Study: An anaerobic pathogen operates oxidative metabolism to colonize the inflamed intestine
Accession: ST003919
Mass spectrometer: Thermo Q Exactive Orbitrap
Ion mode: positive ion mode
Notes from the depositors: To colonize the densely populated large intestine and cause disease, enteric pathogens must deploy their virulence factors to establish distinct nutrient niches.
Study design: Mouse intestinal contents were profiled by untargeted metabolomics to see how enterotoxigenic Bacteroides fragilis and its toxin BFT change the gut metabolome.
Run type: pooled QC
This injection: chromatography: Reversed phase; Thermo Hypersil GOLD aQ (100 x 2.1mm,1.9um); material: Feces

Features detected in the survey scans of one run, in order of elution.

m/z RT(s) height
359.1561 85 1.7e6
343.1612 85 1.6e6
147.1130 85 1.6e6
258.1450 85 1.6e6
209.1265 85 1.5e6
404.2142 85 1.4e6
126.0550 85 1.4e6
318.1294 85 1.4e6
347.1562 85 1.3e6
244.0929 85 1.3e6
112.0393 85 1.2e6
320.1451 85 1.2e6
102.0551 85 1.2e6
240.0980 85 1.2e6
432.1731 85 1.2e6
203.1393 85 1.2e6
242.1136 85 1.1e6
212.0919 85 1.1e6
171.1130 85 1.1e6
174.1129 85 1.1e6
227.1027 85 1.1e6
192.0878 85 1.0e6
151.0581 85 1.0e6
274.1396 85 1.0e6
252.1706 85 9.9e5
370.1973 85 9.9e5
254.1135 85 9.8e5
238.1475 85 9.8e5
176.0556 85 9.7e5
327.1297 85 9.7e5
276.1559 85 9.3e5
210.0619 85 9.1e5
419.1777 85 8.9e5
326.1822 85 8.9e5
230.1512 85 8.9e5
461.2719 85 8.9e5
172.1200 85 8.7e5
409.1824 85 8.7e5
316.1499 85 8.7e5
260.1243 85 8.7e5
238.0937 85 8.6e5
252.1449 85 8.6e5
233.1135 85 8.5e5
199.1079 85 8.5e5
272.1243 85 8.2e5
298.1145 85 8.0e5
226.0713 85 7.9e5
402.1615 85 7.9e5
291.0824 85 7.4e5
231.1398 85 7.4e5
209.6368 85 7.3e5
198.0874 85 7.0e5
342.1660 85 6.8e5
114.0550 85 6.8e5
373.1717 85 6.7e5
283.1397 85 6.6e5
227.1390 85 6.6e5
384.1879 85 6.5e5
201.1236 85 6.3e5
226.1189 85 6.2e5
294.1188 85 5.8e5
257.1131 85 5.7e5
132.1020 85 5.7e5
238.6396 85 5.6e5
332.1454 85 5.6e5
287.1240 85 5.6e5
223.6343 85 5.5e5
211.6419 85 5.4e5
296.1610 85 5.4e5
214.1188 85 5.3e5
97.0287 85 5.3e5
202.6291 85 5.2e5
220.1186 85 5.1e5
176.1283 85 5.1e5
360.1036 85 5.0e5
386.2032 85 4.8e5
85.0289 85 4.6e5
416.1409 85 4.5e5
315.1298 85 4.5e5
344.1454 85 4.5e5
243.1341 85 4.4e5
144.0657 85 4.4e5
205.0709 85 4.4e5
306.1292 85 4.4e5
211.1080 85 4.0e5
186.0874 85 3.6e5
389.1667 85 3.5e5
217.1185 85 2.7e6
235.1190 85 2.6e6
173.1161 85 2.2e6
384.1514 85 2.2e6
361.2445 85 2.0e6
283.1289 85 2.0e6
170.0813 85 1.9e6
515.2101 85 1.8e6
208.6346 85 1.4e6
226.1287 85 1.4e6
300.1191 85 9.0e5
248.1494 85 8.9e5
318.1658 85 5.7e5
213.0871 85 5.1e5
277.1033 85 5.0e5
262.1288 85 4.6e5
328.1505 85 3.4e5
197.0925 85 3.2e5
243.0977 85 3.2e5
246.1451 86 2.3e6
215.1028 86 1.9e6
238.1551 86 1.8e6
345.2243 86 9.1e5
264.0980 86 5.2e5
188.0556 86 4.5e5
403.1461 86 3.2e5
365.1819 87 1.8e6
346.1245 87 1.7e6
186.1238 87 1.7e6
245.1603 87 1.3e6
188.1213 87 1.2e6
309.1669 87 1.2e6
156.0769 87 1.0e6
174.0763 87 8.8e5
183.0947 87 7.9e5
216.0980 87 6.2e5
428.1413 87 5.4e5
440.1776 87 4.3e5
186.0763 87 3.6e5
236.1130 88 2.3e6
269.1495 88 2.3e6
291.1550 88 1.9e6
148.0968 88 1.4e6
341.1455 88 1.3e6
162.0762 88 1.2e6
195.1292 88 1.2e6
204.0869 88 1.0e6
189.1147 88 9.2e5
231.1452 88 8.9e5
243.6374 88 8.3e5
184.1082 88 8.1e5
334.1132 88 6.7e5
84.0449 88 5.9e5
285.6656 88 5.2e5
545.2204 88 4.0e5
471.2202 88 3.8e5
573.2146 88 3.6e5
147.5943 89 2.7e6
110.0600 89 2.6e6
359.2400 89 2.3e6
289.1506 89 2.2e6
119.0492 89 2.0e6
147.0441 89 1.9e6
172.0605 89 1.5e6
374.1194 89 1.5e6
212.1031 89 1.3e6
292.1293 89 9.4e5
362.1557 89 6.1e5
391.7294 89 5.2e5
183.0780 89 4.5e5
269.1608 90 2.3e6
401.1667 90 1.2e6
223.1422 90 1.0e6
445.2769 90 7.8e5
272.1241 90 6.8e5
245.6472 90 5.0e5
226.0571 90 4.9e5
247.0926 90 3.8e5
344.1341 90 3.7e5
431.1414 90 3.6e5
209.0306 90 3.3e5
260.1606 91 2.6e6
136.0619 91 2.2e6
375.2237 91 1.8e6
375.1912 91 1.7e6
209.1266 91 1.6e6
417.2456 91 1.2e6
282.0834 91 1.1e6
402.1605 91 1.1e6
242.1136 91 8.4e5
374.2034 91 8.3e5
100.0759 91 6.7e5
240.0866 91 5.9e5
216.6447 91 5.4e5
537.2216 91 4.8e5
250.0932 91 4.8e5
305.0981 91 4.7e5
313.1502 91 4.1e5
205.0709 91 3.1e5
462.2558 91 3.0e5
200.1031 93 2.4e6
259.0926 93 2.0e6
306.1481 93 1.2e6
230.1135 93 1.1e6
345.2244 93 1.0e6
310.1759 93 4.9e5
81.5211 93 4.8e5
309.1426 93 4.7e5
256.0816 93 4.6e5
556.1995 93 4.0e5
158.0813 93 3.6e5
309.1809 93 3.5e5
370.1721 93 3.1e5
219.1341 94 2.6e6
259.1289 94 2.0e6
291.0700 94 1.0e6
449.2396 94 6.8e5
176.0555 94 5.7e5
399.1874 94 5.0e5
388.2553 94 4.5e5
194.6316 94 4.0e5
319.1500 94 3.7e5
329.1815 94 3.7e5
359.2651 95 1.5e6
230.1025 95 1.3e6
377.1667 95 1.2e6
283.1401 95 9.0e5
440.2254 95 7.6e5
225.1235 95 6.2e5
303.1665 95 4.4e5
328.1603 95 4.2e5
236.1498 95 3.5e5
303.1551 95 3.2e5
304.1503 96 2.5e6
215.1392 96 2.2e6
159.1493 96 1.7e6
324.1919 96 5.0e5
244.6214 96 3.0e5
465.2094 97 2.4e6
233.1083 97 2.2e6
300.1190 97 2.1e6
322.1873 97 1.6e6
333.1768 97 1.1e6
620.2035 97 9.0e5
222.0797 97 7.5e5
306.1660 97 6.8e5
234.0975 97 6.2e5
342.1659 97 5.5e5
212.0919 97 4.8e5
625.1590 97 4.8e5
348.1403 97 4.4e5
244.1293 97 4.3e5
279.1374 97 3.9e5
184.6184 97 3.6e5
418.2660 97 3.1e5
142.0976 98 1.6e6
294.1183 98 1.3e6
374.1193 98 1.2e6
414.1985 98 1.0e6
213.9798 98 9.4e5
362.1556 98 8.7e5
206.1025 98 8.7e5
223.6524 98 8.4e5
119.0340 98 7.9e5
170.0449 98 6.4e5
276.1079 98 5.8e5
337.1062 98 5.5e5
376.1710 98 5.4e5
186.1126 98 4.9e5
315.1660 98 4.4e5
411.1510 98 3.6e5
142.0500 98 3.3e5
290.1710 100 2.0e6
260.1969 100 1.8e6
252.1448 100 1.6e6
375.2237 100 1.5e6
253.1183 100 1.5e6
238.6395 100 1.3e6
503.2822 100 1.2e6
188.1157 100 1.2e6
196.0970 100 1.1e6
239.1027 100 9.2e5
476.2715 100 7.5e5
636.2473 100 6.4e5
215.1028 100 4.8e5
307.0793 100 4.5e5
259.1529 100 4.2e5
310.1745 100 4.1e5
204.0505 100 3.8e5
343.1603 100 3.6e5
504.1937 100 3.3e5
204.0868 100 3.0e5
132.0656 101 2.3e6
266.1863 101 1.5e6
232.0453 101 1.4e6
386.6589 101 1.1e6
90.0553 101 8.6e5
198.0875 101 7.4e5
332.1451 101 6.5e5
554.2208 101 5.8e5
360.1400 101 5.5e5
201.0871 101 4.9e5
272.1604 101 4.0e5
327.1660 101 3.9e5
249.0717 101 3.8e5
446.1881 101 3.4e5
428.1414 101 3.4e5
220.0817 101 3.2e5
238.1075 101 3.1e5
294.2177 102 2.0e6
253.0932 102 1.0e6
212.1031 102 1.0e6
276.1555 102 9.5e5
257.1131 102 6.9e5
205.1080 102 6.4e5
290.1347 102 6.4e5
183.1131 102 5.5e5
209.1268 102 4.3e5
460.2761 102 4.0e5
228.1163 102 3.7e5
395.2026 102 3.5e5
371.2288 104 1.4e6
374.2397 104 1.3e6
194.1395 104 1.2e6
344.6904 104 1.1e6
187.6236 104 1.1e6
328.1600 104 8.9e5
198.0762 104 7.1e5
334.1607 104 6.3e5
388.2554 104 3.5e5
326.1710 104 3.3e5
186.1183 104 3.2e5
562.2621 104 3.2e5
474.1821 104 3.1e5
359.2652 105 1.8e6
405.1617 105 1.2e6
200.1031 105 1.1e6
281.6346 105 1.1e6
288.2029 105 9.8e5
322.1859 105 9.3e5
620.2034 105 8.1e5
317.1818 105 6.1e5
313.1505 105 6.0e5
202.1187 105 5.8e5
129.1023 105 4.5e5
293.1133 105 4.3e5
282.1553 105 3.8e5
287.1238 105 3.5e5
432.2814 105 3.5e5
383.1560 105 3.2e5
229.1185 106 2.3e6
127.0502 106 2.2e6
253.0820 106 1.3e6
233.1134 106 1.2e6
415.1823 106 1.0e6
140.0343 106 9.0e5
276.1442 106 9.0e5
299.0820 106 8.4e5
625.1587 106 6.3e5
225.1235 106 5.1e5
160.0970 108 2.7e6
294.1546 108 1.9e6
260.1606 108 1.3e6
190.1075 108 1.2e6
303.1663 108 1.1e6
147.0442 108 1.0e6
284.1242 108 9.1e5
86.0605 108 8.5e5
223.6343 108 7.1e5
446.2605 108 7.0e5
234.0874 109 1.7e6
217.1548 109 1.3e6
238.1475 109 8.5e5
475.2877 109 7.7e5
203.1027 109 4.3e5
256.1292 109 3.9e5
479.2900 109 3.8e5
230.6294 109 3.1e5
187.1555 110 2.7e6
272.2024 110 2.6e6
283.1401 110 2.1e6
169.0609 110 1.4e6
342.1660 110 1.4e6
362.1556 110 1.0e6
402.2711 110 6.8e5
361.1397 110 4.8e5
328.1499 110 4.2e5
191.1104 110 4.1e5
270.1448 110 4.0e5
220.1181 110 3.6e5
204.0868 110 3.1e5
260.1969 112 2.6e6
265.1947 112 1.6e6
207.0799 112 1.5e6
188.0919 112 1.2e6
376.1713 112 8.0e5
177.1323 112 7.8e5
517.2254 112 6.6e5
304.1503 112 5.9e5
389.1665 112 5.3e5
381.2131 112 5.3e5
254.1863 112 4.9e5
131.7171 112 4.9e5
380.6949 112 4.8e5
281.1495 112 4.7e5
273.1555 112 3.4e5
380.1120 112 3.3e5
228.0503 113 2.1e6
472.2821 113 1.7e6
134.1061 113 1.5e6
132.1078 113 1.4e6
132.1066 113 1.3e6
271.1288 113 8.8e5
